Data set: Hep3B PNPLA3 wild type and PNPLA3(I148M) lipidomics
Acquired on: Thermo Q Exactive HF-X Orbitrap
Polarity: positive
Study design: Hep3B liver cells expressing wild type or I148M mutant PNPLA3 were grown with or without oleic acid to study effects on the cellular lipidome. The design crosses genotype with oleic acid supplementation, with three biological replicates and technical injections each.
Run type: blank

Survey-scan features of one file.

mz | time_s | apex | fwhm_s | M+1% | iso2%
302.2689 | 687 | 8.4e4 | 11 | - | -
1398.9561 | 687 | 8.2e4 | 11 | - | -
704.6628 | 687 | 7.9e4 | 11 | - | -
255.2317 | 687 | 7.8e4 | 11 | - | -
721.6208 | 688 | 1.3e5 | 18 | 56 | -
299.1099 | 688 | 1.1e5 | 11 | - | -
688.4459 | 688 | 9.6e4 | 22 | - | -
718.5299 | 688 | 8.1e4 | 40 | - | -
664.6086 | 688 | 1.7e5 | 34 | - | -
750.5215 | 688 | 1.6e5 | 22 | - | -
747.5246 | 688 | 1.4e5 | 26 | - | -
821.6024 | 688 | 1.3e5 | 75 | - | -
549.5350 | 688 | 1.2e5 | 54 | - | -
457.3498 | 688 | 1.2e5 | 139 | - | -
745.5028 | 688 | 1.1e5 | 23 | - | -
241.1796 | 688 | 1.1e5 | 63 | - | -
1370.0501 | 688 | 9.4e4 | 14 | - | -
779.5564 | 688 | 9.0e4 | 18 | - | -
274.1645 | 688 | 7.8e4 | 23 | - | -
667.4481 | 689 | 1.9e5 | 22 | - | -
330.3002 | 689 | 1.0e5 | 56 | - | -
399.3082 | 689 | 1.0e5 | 112 | - | -
679.6690 | 689 | 9.2e4 | 18 | - | -
764.5692 | 689 | 8.7e4 | 22 | - | -
204.1230 | 689 | 8.5e4 | 10 | - | -
430.9139 | 690 | 9.1e4 | 31 | - | -
371.3153 | 690 | 8.3e4 | 12 | - | -
252.1805 | 690 | 8.1e4 | 72 | - | -
665.4931 | 690 | 7.8e4 | 9 | - | -
1344.9334 | 692 | 1.4e5 | 18 | - | -
616.4628 | 692 | 1.4e5 | 66 | - | -
1347.8815 | 692 | 1.4e5 | 18 | 115 | -
782.5473 | 692 | 1.1e5 | 29 | - | -
751.5235 | 692 | 1.1e5 | 21 | - | -
291.2722 | 692 | 1.0e5 | 102 | - | -
218.1387 | 692 | 1.0e5 | 49 | - | -
413.3237 | 692 | 1.0e5 | 5 | - | -
349.2713 | 692 | 9.3e4 | 55 | - | -
773.5378 | 692 | 8.2e4 | 8 | - | -
1371.9538 | 693 | 1.4e5 | 21 | 69 | -
794.6116 | 693 | 1.4e5 | 17 | - | -
796.5638 | 693 | 1.1e5 | 24 | - | -
294.2426 | 693 | 9.2e4 | 48 | - | -
690.5278 | 693 | 9.0e4 | 16 | - | -
247.2462 | 693 | 8.1e4 | 13 | - | -
319.2248 | 693 | 7.8e4 | 7 | - | -
728.4688 | 694 | 1.8e5 | 21 | - | -
1369.9381 | 694 | 1.6e5 | 17 | - | -
726.5201 | 694 | 1.2e5 | 20 | - | -
549.4810 | 695 | 1.3e5 | 115 | - | -
663.3885 | 695 | 1.0e5 | 10 | - | -
304.1753 | 695 | 9.5e4 | 79 | - | -
288.2168 | 695 | 8.3e4 | 21 | - | -
265.1323 | 695 | 8.1e4 | 19 | - | -
718.1639 | 696 | 1.5e5 | 19 | - | -
778.5522 | 696 | 1.4e5 | 16 | - | -
835.5245 | 696 | 1.3e5 | 31 | - | -
305.1570 | 696 | 1.2e5 | 79 | - | -
766.5524 | 696 | 1.2e5 | 29 | - | -
344.3157 | 696 | 1.0e5 | 9 | - | -
668.4505 | 696 | 9.0e4 | 16 | - | -
484.4113 | 696 | 8.7e4 | 6 | - | -
674.5329 | 696 | 8.1e4 | 15 | - | -
256.1542 | 696 | 7.9e4 | 32 | - | -
526.3968 | 696 | 7.6e4 | 10 | - | -
258.1699 | 697 | 1.5e5 | 44 | - | -
604.3842 | 697 | 1.3e5 | 120 | - | -
253.1796 | 697 | 1.0e5 | 52 | - | -
498.3997 | 697 | 9.2e4 | 14 | - | -
428.3850 | 697 | 8.7e4 | 5 | - | -
731.4907 | 697 | 8.4e4 | 16 | - | -
311.2943 | 697 | 8.0e4 | 16 | - | -
421.3513 | 697 | 7.8e4 | 11 | - | -
229.1046 | 697 | 7.7e4 | 7 | - | -
274.2826 | 697 | 7.6e4 | 6 | - | -
241.2160 | 698 | 1.0e5 | 12 | - | -
686.6627 | 698 | 8.4e4 | 17 | - | -
248.1240 | 698 | 7.7e4 | 14 | - | -
384.2955 | 699 | 1.4e5 | 118 | - | -
348.2016 | 699 | 8.4e4 | 18 | - | -
609.3396 | 699 | 8.3e4 | 20 | - | -
214.4887 | 700 | 1.4e5 | 8 | - | -
719.1642 | 700 | 1.0e5 | 15 | - | -
586.4788 | 700 | 9.7e4 | 127 | - | -
523.6006 | 701 | 1.6e5 | 16 | - | -
485.3557 | 701 | 8.7e4 | 12 | - | -
208.1332 | 701 | 8.7e4 | 44 | - | -
718.5603 | 701 | 7.8e4 | 6 | - | -
562.5404 | 702 | 1.7e5 | 31 | - | -
720.1622 | 702 | 1.1e5 | 19 | - | -
214.4848 | 704 | 1.6e5 | 26 | - | -
457.2723 | 704 | 1.1e5 | 75 | - | -
327.2514 | 704 | 1.0e5 | 42 | - | -
533.5407 | 704 | 9.6e4 | 23 | - | -
452.3579 | 704 | 9.1e4 | 12 | - | -
697.6464 | 705 | 8.8e4 | 6 | - | -
371.3152 | 705 | 7.9e4 | 22 | - | -
710.6160 | 705 | 7.7e4 | 17 | - | -
349.2714 | 706 | 9.6e4 | 22 | - | -
630.5056 | 706 | 9.0e4 | 41 | - | -
